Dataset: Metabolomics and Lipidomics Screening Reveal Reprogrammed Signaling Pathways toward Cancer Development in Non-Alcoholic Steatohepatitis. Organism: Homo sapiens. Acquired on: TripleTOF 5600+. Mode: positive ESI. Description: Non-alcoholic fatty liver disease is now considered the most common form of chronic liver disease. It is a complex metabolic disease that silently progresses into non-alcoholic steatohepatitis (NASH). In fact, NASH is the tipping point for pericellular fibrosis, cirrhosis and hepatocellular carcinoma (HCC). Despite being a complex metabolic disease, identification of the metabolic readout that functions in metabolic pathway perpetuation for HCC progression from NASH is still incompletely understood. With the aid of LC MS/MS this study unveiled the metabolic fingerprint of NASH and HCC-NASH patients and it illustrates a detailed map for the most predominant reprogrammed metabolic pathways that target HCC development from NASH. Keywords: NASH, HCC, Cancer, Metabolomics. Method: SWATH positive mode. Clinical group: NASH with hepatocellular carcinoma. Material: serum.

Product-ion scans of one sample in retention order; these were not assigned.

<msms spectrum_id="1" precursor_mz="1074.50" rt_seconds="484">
<peak_mz>1042.608 1052.036 1052.591 1053.338 1053.564 1054.607 1055.055 1055.600 1056.598 1057.081 1057.603 1058.596 1059.590 1060.097 1060.661 1061.638 1063.141 1064.624 1065.571 1066.548 1068.593 1070.625 1070.956 1071.492 1071.624 1072.119 1072.610</peak_mz>
<abundance>136 102 114 143 183 477 195 298 609 97 461 264 126 137 161 138 114 104 138 173 121 1000 168 105 828 140 417</abundance>
</msms>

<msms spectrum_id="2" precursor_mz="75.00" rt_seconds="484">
<peak_mz>51.024 53.001 53.039 55.054 58.068 59.049 60.050 60.079 60.987 61.035 65.038 69.044 70.068 72.044 73.067</peak_mz>
<abundance>71 155 85 26 41 1000 138 64 27 285 33 211 49 30 20</abundance>
</msms>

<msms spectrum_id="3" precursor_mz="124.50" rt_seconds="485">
<peak_mz>53.038 55.055 58.065 59.049 59.072 61.032 65.038 67.052 69.070 70.067 72.080 73.066 77.038 79.055 81.074 84.043 85.064 86.063 89.060 91.055 93.055 94.060 97.068 101.060 104.105 107.087 108.084 109.008 109.104 110.058 113.107 115.054 118.087 119.089 121.033 122.093</peak_mz>
<abundance>53 116 816 240 241 59 144 74 66 113 130 249 52 102 56 80 51 77 66 119 60 84 72 48 42 43 65 87 51 58 60 89 1000 87 222 103</abundance>
</msms>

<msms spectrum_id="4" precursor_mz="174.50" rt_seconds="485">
<peak_mz>59.049 70.065 73.065 77.038 79.052 84.081 84.960 91.054 93.066 103.050 105.069 107.049 112.896 116.073 117.066 120.082 121.028 121.101 130.074 133.066 135.044 135.091 141.089 146.061 149.024 151.062 153.125 156.080 157.092 158.090 161.096 162.110 163.039 163.120 170.100 171.102</peak_mz>
<abundance>177 295 172 365 214 171 271 198 392 269 272 208 168 231 263 330 402 237 310 297 767 343 170 182 736 350 177 267 252 252 236 1000 495 431 524 271</abundance>
</msms>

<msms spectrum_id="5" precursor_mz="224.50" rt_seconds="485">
<peak_mz>69.070 77.040 91.054 93.073 119.052 121.066 129.069 129.125 130.049 131.087 133.098 137.062 145.100 147.080 148.077 149.022 155.072 158.027 159.066 165.054 173.087 177.055 177.128 202.084 203.056 205.159 206.163 207.173 213.148 215.093 215.134 217.108 217.153 219.174 220.180 221.186</peak_mz>
<abundance>119 161 195 175 132 241 210 120 327 125 153 115 214 133 176 796 151 142 476 291 149 231 166 160 161 1000 119 125 131 133 149 228 116 275 511 135</abundance>
</msms>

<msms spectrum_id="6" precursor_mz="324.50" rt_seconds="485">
<peak_mz>87.043 89.059 112.896 133.087 135.114 137.059 155.069 161.101 163.100 164.106 177.109 197.922 217.101 243.116 251.005 267.156 267.208 269.054 275.203 283.172 287.193 288.151 291.093 301.138 302.196 303.136 304.203 305.162 307.180 307.260 309.161 311.121 311.207 313.133 316.183 317.113</peak_mz>
<abundance>427 688 435 1000 415 405 490 391 645 411 478 418 436 422 389 401 546 402 449 793 374 416 377 771 429 384 409 431 388 453 390 389 700 503 880 396</abundance>
</msms>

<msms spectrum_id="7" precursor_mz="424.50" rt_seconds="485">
<peak_mz>86.060 87.043 89.057 133.084 138.087 151.094 155.071 177.112 185.115 207.032 221.084 221.129 281.045 295.103 341.012 367.187 385.163 391.223 396.753 397.260 399.244 401.119 402.204 404.754 405.250 405.758 406.259 407.162 409.180 410.125 411.229 413.250 415.254 416.256 417.149 420.765</peak_mz>
<abundance>415 174 245 488 188 176 187 383 191 333 321 214 178 274 190 198 221 247 224 299 174 174 261 202 183 770 459 259 468 424 336 310 1000 210 198 185</abundance>
</msms>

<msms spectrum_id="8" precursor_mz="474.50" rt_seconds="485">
<peak_mz>86.059 89.058 133.085 147.065 177.112 195.117 221.086 221.136 265.163 281.054 309.188 341.017 343.016 369.119 371.231 415.257 429.085 430.094 443.243 445.121 445.280 445.782 446.123 452.291 453.206 454.286 454.787 455.261 456.258 459.278 460.284 460.784 461.285 461.789 465.286 467.210</peak_mz>
<abundance>64 200 388 58 228 51 73 99 78 51 48 154 47 68 49 63 134 51 47 156 130 79 65 62 143 252 141 147 49 1000 453 61 196 74 49 50</abundance>
</msms>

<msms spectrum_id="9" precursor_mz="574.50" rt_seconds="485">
<peak_mz>89.058 133.085 155.070 173.080 177.113 199.095 239.150 261.133 287.151 305.159 349.185 394.241 437.251 455.246 499.275 543.303 544.309 545.311 555.245 556.246 556.346 557.268 560.329 561.336 562.339 563.329 564.349 565.284 565.855 566.292 566.354 567.300 570.357 571.356 571.856 572.349</peak_mz>
<abundance>61 142 62 31 63 28 33 58 36 60 44 29 25 36 34 1000 363 105 151 40 38 59 753 387 154 52 41 413 48 100 39 53 51 63 36 54</abundance>
</msms>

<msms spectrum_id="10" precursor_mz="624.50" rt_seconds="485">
<peak_mz>89.061 133.085 177.112 261.134 355.065 586.362 586.857 587.327 588.355 589.356 594.357 594.858 601.372 602.367 603.356 603.791 604.353 605.355 606.352 608.348 609.304 610.182 610.355 611.187 611.349 612.363 613.348 614.361 615.284 616.351 617.356 618.355 619.879 620.368 620.885 621.382</peak_mz>
<abundance>63 109 62 76 82 94 52 429 239 72 83 63 60 72 53 101 1000 459 191 82 172 127 227 73 124 109 70 56 68 115 66 52 65 111 112 87</abundance>
</msms>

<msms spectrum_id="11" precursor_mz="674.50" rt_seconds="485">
<peak_mz>641.894 642.400 642.899 649.895 650.397 650.890 651.311 651.382 652.361 652.885 653.365 654.335 655.404 656.391 659.330 660.376 660.879 661.375 661.886 663.881 664.380 665.379 666.377 667.406 668.376 668.875 669.311 670.320 671.311 671.872 672.376 672.884</peak_mz>
<abundance>296 277 151 207 348 202 97 110 118 130 352 123 229 114 96 109 242 240 125 137 238 105 164 159 164 90 1000 399 216 152 238 133</abundance>
</msms>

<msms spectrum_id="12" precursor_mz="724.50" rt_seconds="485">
<peak_mz>445.249 574.295 645.335 646.334 696.417 697.428 697.931 698.435 699.434 700.441 701.444 704.429 704.935 705.427 705.933 706.420 706.925 707.414 708.418 708.925 709.422 710.410 711.427 712.429 713.434 716.413 716.911 717.417 719.410 721.422 722.421</peak_mz>
<abundance>319 394 638 260 261 727 667 438 370 499 264 312 287 1000 824 585 215 230 393 221 362 498 294 223 312 448 446 213 285 857 569</abundance>
</msms>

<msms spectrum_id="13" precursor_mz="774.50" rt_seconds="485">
<peak_mz>645.337 737.423 750.399 751.414 751.959 752.313 752.467 752.816 752.967 753.306 753.463 753.968 754.456 755.453 758.428 759.416 759.851 760.352 760.457 760.967 761.468 761.958 762.462 763.386 763.953 764.452 765.449 767.454 768.460 768.847 769.356 769.892 770.411 771.346 771.949 772.445</peak_mz>
<abundance>165 249 178 386 327 454 509 379 836 226 1000 456 580 270 245 291 213 367 193 646 584 496 174 320 177 228 203 250 184 332 354 178 251 365 266 380</abundance>
</msms>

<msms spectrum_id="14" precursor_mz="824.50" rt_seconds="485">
<peak_mz>796.488 801.431 803.480 804.472 804.965 805.464 806.474 806.956 807.487 807.994 808.501 808.832 809.004 809.327 809.497 809.994 810.344 810.508 811.505 814.483 814.979 815.487 815.992 816.490 816.996 817.490 818.005 818.481 818.979 819.477 819.992 820.495 821.475 822.478 822.978 824.493</peak_mz>
<abundance>156 157 295 298 151 198 153 153 377 377 1000 340 599 232 656 308 149 684 388 189 160 330 328 751 642 406 161 490 140 388 159 256 176 211 161 146</abundance>
</msms>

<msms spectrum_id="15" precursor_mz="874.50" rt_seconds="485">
<peak_mz>850.501 851.006 851.510 852.438 852.529 853.521 854.467 854.959 855.477 856.463 858.486 859.014 859.493 860.011 860.357 860.512 861.017 861.506 862.510 863.025 863.448 863.516 864.041 864.499 865.027 865.444 865.521 866.501 871.019 871.534 872.037 872.525</peak_mz>
<abundance>251 210 259 155 300 140 307 215 380 200 330 156 193 238 148 245 193 178 260 301 156 505 576 1000 399 186 321 213 254 401 450 457</abundance>
</msms>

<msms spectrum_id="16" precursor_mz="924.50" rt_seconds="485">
<peak_mz>883.021 897.415 901.516 902.001 902.508 903.003 903.506 904.000 904.520 905.020 905.530 906.470 907.458 907.570 908.453 908.549 909.565 910.505 910.995 911.495 913.206 914.036 914.542 915.530 916.039 916.537 917.538 918.481 918.575 919.563 920.079 920.562 921.563 922.021 922.563</peak_mz>
<abundance>349 284 662 580 917 560 601 352 631 344 639 438 277 1000 285 599 429 522 438 320 354 295 363 576 491 439 406 373 297 492 484 637 637 287 305</abundance>
</msms>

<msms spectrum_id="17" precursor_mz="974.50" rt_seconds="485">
<peak_mz>919.572 926.547 939.581 942.568 947.557 949.565 950.574 951.422 951.573 951.982 952.535 953.537 954.058 954.558 955.044 957.040 957.528 958.545 959.057 959.475 959.548 960.064 960.552 961.549 962.063 962.598 963.572 964.573 965.543 966.028 967.561 968.058 969.535 970.519 971.552 972.545</peak_mz>
<abundance>198 238 117 144 131 140 227 267 140 162 166 302 118 171 140 188 290 352 188 120 1000 250 732 493 140 159 136 123 150 145 198 141 203 230 552 367</abundance>
</msms>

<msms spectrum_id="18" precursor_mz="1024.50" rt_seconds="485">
<peak_mz>983.096 1001.064 1001.557 1002.533 1002.585 1003.568 1004.080 1004.586 1005.558 1006.118 1006.561 1007.563 1008.094 1008.575 1009.556 1010.128 1011.118 1012.016 1012.592 1013.064 1013.574 1014.520 1014.592 1015.585 1016.596 1017.092 1018.587 1019.557 1019.626 1020.504 1020.591 1021.078 1021.550 1022.043 1022.565</peak_mz>
<abundance>255 216 1000 309 631 785 247 580 703 465 570 463 248 352 258 247 309 238 259 353 788 218 239 249 291 405 490 427 448 532 219 344 802 228 271</abundance>
</msms>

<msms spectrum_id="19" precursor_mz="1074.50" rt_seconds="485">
<peak_mz>1027.566 1038.625 1043.624 1052.595 1053.316 1053.530 1054.595 1055.577 1056.575 1057.298 1057.594 1058.133 1058.598 1059.538 1060.624 1061.643 1062.127 1062.578 1065.581 1066.489 1066.541 1067.449 1069.036 1069.635 1070.598 1071.203 1071.625 1072.469 1072.601</peak_mz>
<abundance>107 103 196 153 213 158 328 302 630 120 318 202 297 158 236 131 175 93 94 88 109 87 88 121 1000 142 670 88 293</abundance>
</msms>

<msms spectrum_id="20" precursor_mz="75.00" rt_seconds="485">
<peak_mz>51.021 52.028 53.002 53.039 54.035 55.054 56.052 58.029 59.049 60.047 60.083 61.033 66.048 69.045 70.067 72.083 73.063</peak_mz>
<abundance>43 38 102 88 59 79 75 31 1000 99 62 251 32 369 73 45 28</abundance>
</msms>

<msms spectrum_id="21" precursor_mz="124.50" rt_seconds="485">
<peak_mz>55.052 56.049 58.064 59.047 59.070 65.038 70.064 72.081 73.064 77.037 79.054 80.049 81.069 83.050 84.078 84.959 85.065 86.057 91.052 93.034 93.064 94.066 107.078 108.079 109.008 109.067 111.066 114.090 115.051 116.069 117.060 118.085 119.088 120.084 121.027 121.053</peak_mz>
<abundance>115 50 732 232 280 201 64 145 174 125 74 62 56 89 61 55 77 103 80 47 118 87 50 58 95 58 51 48 82 49 61 1000 50 53 81 58</abundance>
</msms>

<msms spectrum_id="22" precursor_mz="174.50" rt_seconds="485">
<peak_mz>55.053 59.049 69.068 73.063 84.959 85.027 91.054 93.067 95.085 105.070 107.084 110.007 115.054 117.066 120.082 121.065 124.112 125.092 128.062 133.061 135.042 141.078 141.959 143.082 149.021 150.128 152.068 157.088 158.092 160.090 162.111 163.038 163.120 165.047 170.096 171.105</peak_mz>
<abundance>271 186 404 286 184 178 190 193 202 219 228 202 281 275 181 182 184 260 202 342 890 212 188 312 956 202 203 189 216 235 1000 369 202 228 269 216</abundance>
</msms>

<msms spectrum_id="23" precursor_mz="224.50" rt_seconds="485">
<peak_mz>69.071 77.040 84.044 91.055 93.070 111.117 119.052 129.071 130.051 131.046 135.115 137.060 137.104 141.000 146.071 147.079 149.024 150.032 159.068 161.096 165.058 177.053 178.064 189.154 205.160 206.165 209.146 210.115 211.112 214.094 217.109 217.179 219.176 220.180 221.184 222.113</peak_mz>
<abundance>102 138 139 191 261 110 118 237 205 127 104 139 100 149 100 158 765 208 336 151 403 182 144 154 1000 119 125 125 104 179 122 137 187 225 187 182</abundance>
</msms>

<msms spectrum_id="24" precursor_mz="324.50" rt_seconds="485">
<peak_mz>86.062 87.043 89.060 98.984 112.896 115.075 121.095 131.078 133.086 136.072 147.113 149.023 151.088 155.066 167.067 171.108 173.084 183.107 197.927 213.120 243.126 252.195 263.161 283.183 287.148 289.121 289.194 301.138 302.204 305.113 311.128 311.213 313.273 316.185 317.111 321.133</peak_mz>
<abundance>214 339 523 209 386 248 276 263 1000 245 253 222 309 209 306 401 304 226 374 275 337 242 247 304 271 236 306 750 206 281 222 554 221 299 273 263</abundance>
</msms>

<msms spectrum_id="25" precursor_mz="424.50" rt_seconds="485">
<peak_mz>86.058 87.041 89.059 133.084 149.020 175.095 177.111 185.115 195.121 207.030 207.125 221.084 283.175 295.101 345.147 391.200 396.756 397.249 402.225 403.222 404.750 405.183 405.245 405.756 406.254 407.167 409.174 410.122 411.238 411.741 413.242 414.247 415.258 416.258 419.251 421.142</peak_mz>
<abundance>214 124 247 382 125 152 193 153 125 191 158 141 130 227 125 172 209 273 165 200 186 185 201 637 337 176 202 284 126 141 152 142 1000 259 183 143</abundance>
</msms>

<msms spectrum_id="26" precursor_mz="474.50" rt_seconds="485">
<peak_mz>86.058 89.058 133.084 147.064 177.111 195.113 221.084 221.135 265.160 341.017 369.125 415.252 429.085 445.120 445.281 445.782 446.113 452.289 453.202 454.282 454.784 455.240 455.281 456.273 459.169 459.279 460.282 460.786 461.286 461.792 463.180 465.275 466.284 472.271</peak_mz>
<abundance>76 171 323 52 191 50 61 71 44 138 44 57 95 109 89 42 62 49 101 237 128 81 49 58 41 1000 416 62 196 73 40 64 53 43</abundance>
</msms>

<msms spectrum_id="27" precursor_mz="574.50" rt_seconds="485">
<peak_mz>87.043 89.058 133.084 155.069 177.111 195.118 199.094 261.132 287.149 305.156 349.185 455.252 499.270 543.298 544.302 545.309 546.320 555.243 556.245 556.346 557.262 558.283 559.316 560.325 561.330 562.333 563.342 564.344 565.282 565.856 566.284 567.289 570.355 571.355 571.860 572.351</peak_mz>
<abundance>31 57 116 72 69 37 27 41 35 57 38 44 48 1000 340 96 27 152 38 32 58 29 26 791 372 113 36 59 393 56 137 40 46 85 38 58</abundance>
</msms>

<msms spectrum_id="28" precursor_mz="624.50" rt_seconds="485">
<peak_mz>89.058 133.084 155.068 177.111 261.132 305.157 355.071 587.326 588.334 589.330 602.365 603.791 604.352 605.356 605.838 606.355 607.358 608.348 609.307 610.181 610.350 611.189 611.351 612.361 613.345 615.287 616.332 617.353 618.332 620.376 620.884 621.382 622.372</peak_mz>
<abundance>49 138 52 76 69 79 45 551 225 92 77 65 1000 490 47 169 55 54 210 74 194 49 118 56 50 40 57 53 69 71 80 67 39</abundance>
</msms>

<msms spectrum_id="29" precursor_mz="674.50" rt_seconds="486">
<peak_mz>641.386 641.890 642.394 642.892 649.889 650.391 650.888 651.382 652.371 652.882 653.350 654.355 655.403 656.393 656.891 657.403 659.340 660.394 660.869 661.379 661.877 662.376 664.369 665.378 666.378 667.405 668.382 668.874 669.309 670.307 671.299 671.862 672.375 672.877</peak_mz>
<abundance>120 259 319 145 258 408 214 140 106 131 385 209 193 147 120 87 107 82 220 201 89 116 163 100 143 130 106 87 1000 343 210 173 139 131</abundance>
</msms>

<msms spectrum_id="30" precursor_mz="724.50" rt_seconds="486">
<peak_mz>445.248 574.295 645.333 646.334 693.393 696.422 696.922 697.433 697.934 698.430 699.446 700.448 704.433 705.428 705.934 706.429 707.407 708.411 708.927 709.423 710.425 711.427 712.436 713.433 714.424 715.401 716.414 716.911 717.419 719.415 721.426 722.436</peak_mz>
<abundance>238 235 520 247 253 329 252 957 753 537 513 607 288 1000 793 582 325 435 279 336 443 382 307 402 210 275 417 395 219 218 948 539</abundance>
</msms>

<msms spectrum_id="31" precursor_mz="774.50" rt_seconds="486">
<peak_mz>445.255 645.335 737.420 751.394 751.952 752.314 752.466 752.810 752.965 753.326 753.472 753.963 754.450 755.443 758.427 759.424 759.844 759.956 760.346 760.465 760.962 761.347 761.467 761.960 763.047 763.383 763.717 764.445 768.448 768.852 769.359 770.846 771.341 771.946 772.450 772.950</peak_mz>
<abundance>173 263 167 302 255 427 418 362 831 187 1000 495 600 274 214 338 368 231 375 246 733 232 610 361 231 360 165 214 285 331 214 181 340 253 269 177</abundance>
</msms>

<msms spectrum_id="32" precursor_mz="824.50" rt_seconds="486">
<peak_mz>794.472 796.495 800.474 800.953 801.472 802.458 803.484 803.972 804.470 804.991 805.468 806.479 807.487 807.985 808.496 808.830 808.999 809.341 809.499 810.000 810.502 811.504 814.987 815.501 815.991 816.495 816.994 817.498 817.981 818.483 819.483 820.482 821.485 822.484</peak_mz>
<abundance>176 133 143 183 156 188 260 148 226 144 196 161 341 309 1000 315 587 221 600 201 709 388 197 234 319 648 498 379 162 378 359 294 160 175</abundance>
</msms>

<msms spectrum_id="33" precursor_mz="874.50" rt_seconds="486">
<peak_mz>842.510 845.518 850.495 850.993 851.497 852.519 853.488 854.454 854.964 855.477 856.003 856.481 857.492 858.029 858.495 859.026 859.521 860.018 860.496 860.997 861.500 862.010 862.490 863.015 863.525 864.034 864.531 865.030 865.519 866.493 867.500 871.021 871.524 872.030 872.536 874.509</peak_mz>
<abundance>197 176 309 249 279 291 241 264 226 272 223 353 207 219 373 203 242 185 392 250 188 204 486 361 680 867 1000 398 595 282 251 306 495 785 542 306</abundance>
</msms>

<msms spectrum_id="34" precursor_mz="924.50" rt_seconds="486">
<peak_mz>900.986 901.938 901.994 902.501 903.001 903.514 904.010 904.527 905.531 906.493 907.554 908.554 908.987 909.473 910.016 910.514 911.496 911.999 912.512 913.511 913.967 914.184 914.472 915.546 916.550 917.026 919.065 919.563 920.059 920.556 921.186 921.444 921.556 922.544</peak_mz>
<abundance>309 343 310 757 522 867 480 585 586 310 1000 615 283 317 435 758 478 256 263 242 228 512 256 561 624 276 333 832 285 528 306 285 514 515</abundance>
</msms>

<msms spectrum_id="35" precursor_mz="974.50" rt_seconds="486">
<peak_mz>919.585 920.575 931.554 949.577 950.566 951.034 951.133 951.415 951.549 953.073 953.543 954.557 957.534 958.071 958.556 959.047 959.551 960.548 961.537 962.516 963.516 963.603 965.578 966.043 966.546 967.045 967.548 969.557 971.071 971.554 972.082 972.510 972.572</peak_mz>
<abundance>102 91 100 111 160 93 108 183 220 126 291 126 273 97 206 97 1000 658 354 120 105 101 90 97 158 105 116 192 98 539 158 113 226</abundance>
</msms>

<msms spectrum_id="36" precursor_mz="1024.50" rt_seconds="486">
<peak_mz>946.097 975.093 975.587 977.584 983.609 989.096 998.602 1001.559 1002.565 1003.092 1003.579 1004.594 1005.088 1005.537 1006.108 1007.598 1008.576 1010.050 1010.601 1011.552 1012.518 1013.348 1013.586 1015.107 1015.597 1016.578 1017.607 1018.108 1018.638 1019.541 1019.664 1020.508 1021.098 1021.553 1022.624 1022.891</peak_mz>
<abundance>212 227 490 280 303 240 252 329 363 274 693 319 252 595 242 459 386 285 287 255 276 232 518 374 277 409 244 308 555 344 486 1000 286 311 311 267</abundance>
</msms>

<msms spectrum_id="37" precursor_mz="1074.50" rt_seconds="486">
<peak_mz>1044.628 1047.602 1051.045 1052.586 1052.932 1053.117 1053.466 1054.348 1054.616 1055.602 1056.104 1056.588 1057.091 1057.579 1058.022 1058.573 1059.558 1060.121 1060.578 1060.643 1061.129 1061.646 1064.621 1065.553 1066.616 1067.934 1068.604 1068.702 1069.097 1069.521 1069.598 1070.490 1070.614 1071.603 1072.633</peak_mz>
<abundance>78 82 98 177 78 132 74 82 302 211 207 684 144 420 74 223 87 78 116 91 162 154 107 75 115 120 129 87 158 75 91 75 1000 525 342</abundance>
</msms>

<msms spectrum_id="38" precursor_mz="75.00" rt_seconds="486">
<peak_mz>51.022 52.027 52.999 53.039 55.052 56.049 57.056 58.029 59.051 60.048 60.062 60.082 61.028 69.044 70.063 71.051 73.064</peak_mz>
<abundance>55 55 141 48 53 37 63 70 1000 64 34 62 104 161 37 55 47</abundance>
</msms>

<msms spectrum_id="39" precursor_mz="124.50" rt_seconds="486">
<peak_mz>55.052 56.049 58.064 59.047 59.071 60.048 61.026 65.037 67.048 69.071 70.063 72.079 73.064 77.038 79.053 81.068 82.067 83.051 84.044 84.080 85.066 87.043 91.053 93.062 95.048 103.051 109.009 109.069 114.064 114.090 115.061 118.085 119.088 121.029 121.072 122.094</peak_mz>
<abundance>88 42 718 233 245 51 49 234 92 65 87 101 285 142 83 68 54 43 104 52 46 41 114 60 46 63 72 59 67 47 51 1000 113 103 65 97</abundance>
</msms>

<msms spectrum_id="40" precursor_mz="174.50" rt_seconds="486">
<peak_mz>55.053 58.064 59.051 70.066 77.038 84.961 91.054 93.070 105.071 107.049 111.036 115.057 116.064 117.066 120.081 123.078 125.061 131.086 133.066 134.063 135.045 137.061 143.079 147.076 149.024 150.032 151.110 158.099 160.099 162.115 163.040 163.116 165.055 170.108 171.109 172.106</peak_mz>
<abundance>177 156 275 206 219 156 316 190 230 370 192 173 180 167 339 217 204 176 437 162 646 156 184 246 1000 206 189 185 311 881 471 250 217 668 156 312</abundance>
</msms>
